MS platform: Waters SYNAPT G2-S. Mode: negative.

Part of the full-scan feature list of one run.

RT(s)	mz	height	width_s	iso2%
35	262.923	4.8e4	5	62
36	386.930	6.6e4	4	-
36	500.909	6.2e4	4	-
36	288.929	5.1e4	5	-
36	402.907	4.5e4	5	32
36	502.907	4.3e4	4	24
36	501.910	3.8e4	4	-
36	388.929	3.2e4	4	-
37	272.952	5.5e5	4	28
37	158.974	1.9e5	4	13
37	244.958	4.9e4	4	31
37	114.985	3.6e4	4	15
38	164.930	3.3e4	4	-
46	191.020	8.8e5	6	1
46	111.008	2.0e5	6	1
46	173.009	3.1e4	16	-
47	129.019	3.9e4	6	-
48	341.111	9.8e4	6	2
48	273.026	5.7e4	5	-
48	377.087	5.4e4	5	31
48	147.030	3.3e4	9	-
49	166.018	3.8e5	4	-
49	439.088	2.6e5	4	3
49	205.036	1.2e5	4	-
49	187.072	7.0e4	5	-
49	473.165	5.1e4	4	-
50	196.029	2.9e5	4	4
50	153.023	1.8e5	4	3
50	258.026	1.0e5	5	-
50	224.024	5.4e4	5	-
50	124.007	3.1e4	5	4
51	128.035	3.2e4	5	-
52	254.983	1.7e6	4	4
52	175.025	5.5e5	4	1
52	188.056	1.3e5	5	1
52	245.031	1.2e5	4	-
52	115.003	5.2e4	5	-
52	173.986	3.2e4	4	-
53	243.063	5.5e4	5	-
53	236.024	4.4e4	5	-
54	167.021	2.2e5	7	-
60	173.987	1.7e5	5	4
64	359.100	3.3e4	6	-
65	183.030	5.6e4	9	-
66	180.033	1.8e5	5	4
67	249.008	1.6e5	4	4
67	229.035	7.8e4	4	2
68	351.058	7.0e4	8	3
69	178.018	6.9e5	5	3
70	191.020	7.1e5	8	1
70	111.008	1.5e5	8	1
71	405.030	3.6e4	6	3
72	194.960	4.9e4	5	4
74	333.088	3.9e4	5	-
76	249.008	1.6e5	5	4
78	260.024	1.2e5	6	4
78	277.039	6.6e4	5	7
80	236.971	4.2e4	5	5
83	173.986	8.1e4	6	4
83	188.986	7.1e4	5	4
83	183.030	4.7e4	14	-
84	269.126	5.8e4	6	2
85	303.030	3.8e4	5	5
88	305.046	4.4e4	12	6
91	263.024	3.4e5	5	3
93	265.120	5.0e4	9	2
94	192.981	4.1e4	4	3
97	279.996	2.3e5	4	7
101	160.991	1.9e5	6	4
103	244.999	5.0e4	11	2
104	191.002	2.4e5	7	4
107	263.024	8.6e4	6	5
107	202.018	5.2e4	5	5
110	160.007	7.4e4	5	4
111	271.991	7.3e4	11	8
112	160.991	1.5e5	4	4
117	233.085	5.1e4	4	5
117	147.066	3.1e4	7	-
119	194.049	1.8e5	4	3
119	261.044	1.0e5	4	-
119	194.943	4.2e4	4	-
120	192.034	4.7e5	4	3
120	348.088	5.1e4	6	6
120	182.046	4.0e4	7	-
122	239.023	6.3e4	6	4
122	280.942	3.5e4	16	9
124	160.992	3.6e6	12	4
124	344.973	3.1e4	12	11
125	277.003	6.1e4	10	5
126	258.993	1.1e6	10	4
126	280.974	5.1e4	10	4
126	215.002	4.9e4	10	4
126	187.007	3.8e4	10	4
131	235.036	1.0e5	6	2
134	328.047	1.9e5	5	2
135	348.089	4.1e4	10	7
139	232.976	3.4e4	12	4
141	181.037	3.8e4	7	-
144	292.992	3.1e4	8	9
146	218.997	8.9e4	10	4
